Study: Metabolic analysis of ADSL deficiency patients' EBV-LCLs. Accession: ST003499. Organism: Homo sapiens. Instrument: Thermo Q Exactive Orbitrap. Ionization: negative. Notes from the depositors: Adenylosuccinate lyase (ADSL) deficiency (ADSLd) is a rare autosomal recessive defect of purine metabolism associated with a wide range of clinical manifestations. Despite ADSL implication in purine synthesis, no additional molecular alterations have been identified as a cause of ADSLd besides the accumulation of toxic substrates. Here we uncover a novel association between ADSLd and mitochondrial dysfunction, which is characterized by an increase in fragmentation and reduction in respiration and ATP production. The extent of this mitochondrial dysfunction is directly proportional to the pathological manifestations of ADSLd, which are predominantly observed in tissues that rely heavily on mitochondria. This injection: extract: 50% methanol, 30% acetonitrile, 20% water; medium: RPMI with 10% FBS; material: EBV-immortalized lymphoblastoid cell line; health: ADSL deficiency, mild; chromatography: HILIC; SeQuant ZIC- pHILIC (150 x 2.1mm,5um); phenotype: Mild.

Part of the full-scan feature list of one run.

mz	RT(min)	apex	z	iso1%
100.986	0.29	1.9e6	-	-
169.098	0.44	7.4e5	-	-
84.009	0.54	7.3e5	-	-
100.986	0.67	1.9e6	-	-
84.009	0.76	7.2e5	-	-
94.981	0.92	5.0e6	1	1
166.054	1.05	2.4e6	-	-
84.009	1.07	7.1e5	1	4
788.547	1.24	3.9e6	1	46
885.552	1.24	3.6e6	1	50
887.567	1.24	2.6e6	1	52
747.520	1.24	2.4e6	1	63
836.546	1.24	1.7e6	1	50
473.283	1.24	1.6e6	1	34
760.515	1.24	1.3e6	1	46
786.531	1.24	1.3e6	1	45
834.531	1.24	1.3e6	1	82
883.537	1.24	9.1e5	1	59
812.547	1.24	7.6e5	1	50
814.562	1.24	5.7e5	1	52
861.552	1.26	1.4e6	1	52
293.180	1.28	9.6e6	1	14
339.200	1.28	2.6e6	1	21
337.206	1.28	1.1e6	1	19
381.232	1.28	8.1e5	1	21
321.211	1.28	5.5e5	1	27
265.148	1.30	4.1e7	1	12
311.169	1.30	4.0e6	1	17
325.185	1.30	3.9e6	1	19
91.022	1.30	1.8e6	-	-
309.174	1.30	1.7e6	1	17
742.541	1.30	1.3e6	1	51
766.540	1.30	1.2e6	1	49
353.201	1.30	1.1e6	1	17
746.515	1.30	9.6e5	-	-
790.543	1.30	9.6e5	1	50
165.041	1.30	9.3e5	-	-
722.515	1.30	7.6e5	1	43
750.545	1.30	7.1e5	1	43
774.544	1.30	6.6e5	1	65
239.060	1.30	6.4e5	-	-
283.265	1.32	7.4e6	1	19
297.153	1.32	1.3e6	1	15
281.249	1.32	1.3e6	1	23
716.525	1.32	7.6e5	1	52
536.506	1.32	6.7e5	1	40
291.200	1.32	6.3e5	1	15
668.433	1.32	5.5e5	1	44
255.233	1.34	8.8e6	1	19
640.401	1.34	3.2e6	1	35
744.556	1.34	7.2e5	1	51
698.559	1.34	6.6e5	1	45
820.573	1.37	5.7e6	1	51
846.589	1.37	2.5e6	1	56
277.145	1.37	2.5e6	1	18
303.145	1.37	2.3e6	1	18
848.603	1.37	1.3e6	1	46
227.202	1.37	1.2e6	1	12
251.096	1.37	8.9e5	-	-
844.573	1.37	5.8e5	1	42
390.241	1.37	5.8e5	-	-
374.245	1.39	9.1e7	1	22
436.246	1.39	7.9e6	1	24
792.541	1.39	3.3e6	1	46
199.170	1.39	1.8e6	1	17
794.556	1.39	1.6e6	1	46
818.557	1.39	1.4e6	1	50
420.252	1.39	6.0e5	1	26
749.499	1.41	3.1e6	1	48
91.022	1.41	1.7e6	-	-
87.045	1.41	1.4e6	-	-
280.265	1.43	1.3e6	1	19
763.563	1.43	7.9e5	1	44
395.244	1.45	1.1e6	1	29
333.092	1.49	1.4e7	1	16
192.049	1.49	6.3e6	1	11
289.102	1.49	1.3e6	1	18
242.176	1.53	1.2e6	1	12
171.103	1.59	7.2e5	-	-
237.125	1.64	8.1e6	1	13
202.109	1.64	2.8e6	-	-
115.077	1.64	2.1e6	-	-
129.056	1.64	1.4e6	-	-
215.093	1.64	5.5e5	-	-
190.054	1.66	5.7e6	-	-
186.114	1.66	1.1e6	-	-
135.045	1.66	1.0e6	-	-
192.067	1.66	7.3e5	-	-
178.051	1.66	6.5e5	-	-
201.077	1.66	6.3e5	-	-
188.093	1.66	5.7e5	-	-
84.009	1.68	1.0e6	-	-
165.019	1.72	6.0e5	-	-
166.054	1.74	2.7e6	-	-
100.986	1.74	2.1e6	-	-
218.104	1.76	3.7e6	1	10
169.098	1.76	2.5e6	1	9
87.045	1.76	1.6e6	-	-
123.902	1.80	9.1e5	-	-
90.971	1.87	6.4e5	-	-
